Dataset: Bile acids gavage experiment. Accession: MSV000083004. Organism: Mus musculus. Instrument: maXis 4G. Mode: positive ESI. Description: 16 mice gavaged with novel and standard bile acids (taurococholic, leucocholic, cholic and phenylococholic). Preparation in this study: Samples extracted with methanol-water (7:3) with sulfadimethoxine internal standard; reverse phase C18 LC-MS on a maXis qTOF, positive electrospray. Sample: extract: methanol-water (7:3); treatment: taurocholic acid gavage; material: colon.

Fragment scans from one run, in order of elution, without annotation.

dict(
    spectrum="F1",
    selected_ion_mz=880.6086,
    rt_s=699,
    peakList={132.9874: 3, 195.0974: 3, 207.0954: 3, 210.0515: 3, 211.0590: 3, 233.1891: 12, 234.1945: 3, 265.0976: 3, 267.1250: 3, 307.2202: 3, 433.1940: 3, 499.2338: 5, 524.3036: 3, 540.9182: 3, 724.6508: 3, 812.5040: 4, 812.6191: 100, 813.6262: 56, 814.6294: 13, 825.7956: 3, 834.5925: 3, 835.5992: 4, 878.6123: 3}
)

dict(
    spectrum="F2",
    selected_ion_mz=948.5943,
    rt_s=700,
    peakList={117.0949: 3, 158.9693: 4, 226.9489: 4, 373.2728: 4, 437.3110: 4, 477.2758: 4, 511.2839: 4, 517.2134: 4, 812.6098: 100, 813.6158: 49, 814.6232: 14, 877.7018: 6}
)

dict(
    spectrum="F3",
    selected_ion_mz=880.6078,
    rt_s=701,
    peakList={162.9992: 2, 183.1029: 2, 195.0977: 1, 223.0900: 2, 233.1835: 5, 263.0489: 2, 363.1824: 2, 365.1903: 1, 387.2348: 2, 439.2216: 3, 489.3281: 1, 606.5480: 1, 810.5923: 2, 812.6147: 100, 813.5389: 6, 813.6182: 50, 814.6155: 21, 815.6130: 2, 834.5856: 4}
)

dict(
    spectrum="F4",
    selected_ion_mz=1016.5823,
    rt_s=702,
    peakList={90.9807: 6, 121.0758: 6, 226.9502: 26, 254.1063: 5, 351.2033: 5, 352.1650: 5, 742.7073: 5, 812.6158: 100, 813.6279: 37, 814.6150: 14, 814.6549: 7, 815.6257: 7, 834.6041: 10}
)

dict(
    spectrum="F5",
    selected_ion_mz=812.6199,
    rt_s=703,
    peakList={123.0429: 1, 135.0469: 1, 146.9842: 1, 160.0311: 1, 185.0336: 1, 195.0950: 1, 203.0332: 1, 207.1233: 1, 226.9451: 1, 237.1103: 1, 253.1022: 1, 266.1886: 1, 267.1430: 1, 351.1713: 1, 605.5371: 1, 636.5983: 1, 746.4641: 1, 812.6160: 100}
)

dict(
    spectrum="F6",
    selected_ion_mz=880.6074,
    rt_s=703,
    peakList={163.0752: 1, 165.0093: 1, 186.9937: 1, 233.1569: 2, 233.1897: 1, 234.1873: 1, 267.1186: 2, 271.1480: 1, 279.1147: 1, 361.1432: 1, 419.3417: 1, 500.2618: 1, 524.3245: 1, 810.5745: 1, 812.4777: 2, 812.5287: 4, 812.6135: 100, 813.6183: 39, 814.6236: 14, 815.6281: 3, 834.6003: 4, 835.6217: 2, 836.6193: 2, 837.6133: 1}
)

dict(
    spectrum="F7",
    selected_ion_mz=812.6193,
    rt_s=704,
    peakList={184.0780: 1, 209.0800: 1, 241.1446: 1, 271.1186: 1, 636.5801: 1, 812.6125: 100}
)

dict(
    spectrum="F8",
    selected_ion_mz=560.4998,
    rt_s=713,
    peakList={51.0238: 38, 141.0919: 50, 149.0863: 39, 150.9769: 43, 176.0563: 38, 181.0855: 100, 205.0398: 39, 237.1143: 50, 239.1295: 39, 295.1503: 42, 296.1552: 39, 428.1416: 37, 473.3258: 38, 487.3730: 45, 501.3984: 37}
)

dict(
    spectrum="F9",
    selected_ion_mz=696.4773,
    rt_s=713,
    peakList={159.1429: 5, 160.0367: 5, 161.0205: 5, 173.1200: 5, 179.0690: 9, 207.1062: 5, 209.0817: 5, 210.0746: 6, 251.1245: 7, 295.1121: 8, 295.1445: 10, 311.2525: 5, 315.1717: 5, 351.1657: 5, 355.0896: 5, 365.1789: 6, 375.1275: 5, 467.2615: 5, 560.4941: 100, 561.4932: 35, 562.4953: 11}
)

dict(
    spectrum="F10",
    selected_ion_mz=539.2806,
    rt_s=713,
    peakList={82.0721: 5, 90.9855: 7, 96.1005: 5, 108.0879: 5, 109.0675: 5, 135.1202: 5, 137.0547: 7, 165.1290: 7, 167.1140: 5, 181.0423: 5, 181.0841: 10, 182.0835: 5, 197.0745: 5, 207.0966: 4, 211.0927: 5, 223.0903: 7, 231.0538: 5, 252.2660: 20, 253.1020: 5, 256.2590: 12, 262.2405: 5, 263.1260: 4, 264.2643: 100, 265.0964: 6, 265.2697: 25, 279.1478: 5, 281.0913: 5, 282.2735: 25, 284.2599: 5, 284.2809: 6, 293.1120: 5, 295.1595: 5, 299.0326: 5, 311.2908: 10, 465.1979: 5, 481.2513: 5}
)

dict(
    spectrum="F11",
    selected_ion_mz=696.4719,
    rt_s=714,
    peakList={90.9799: 2, 121.0688: 3, 125.0578: 2, 160.0388: 2, 223.0946: 3, 226.9496: 3, 239.0893: 3, 351.2151: 2, 353.1917: 3, 395.2110: 2, 427.2228: 3, 479.2583: 3, 560.4970: 100, 561.4950: 45, 562.4933: 10, 563.5374: 2}
)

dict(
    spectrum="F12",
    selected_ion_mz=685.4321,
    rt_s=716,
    peakList={99.0829: 3, 166.0927: 3, 181.0832: 7, 195.1006: 4, 223.0990: 3, 234.1840: 3, 261.1411: 3, 267.1164: 5, 295.1047: 3, 307.2187: 3, 353.1876: 3, 383.2084: 3, 451.2478: 3, 473.2843: 3, 560.4929: 7, 561.5095: 3, 613.4886: 3, 614.4720: 4, 685.4285: 100}
)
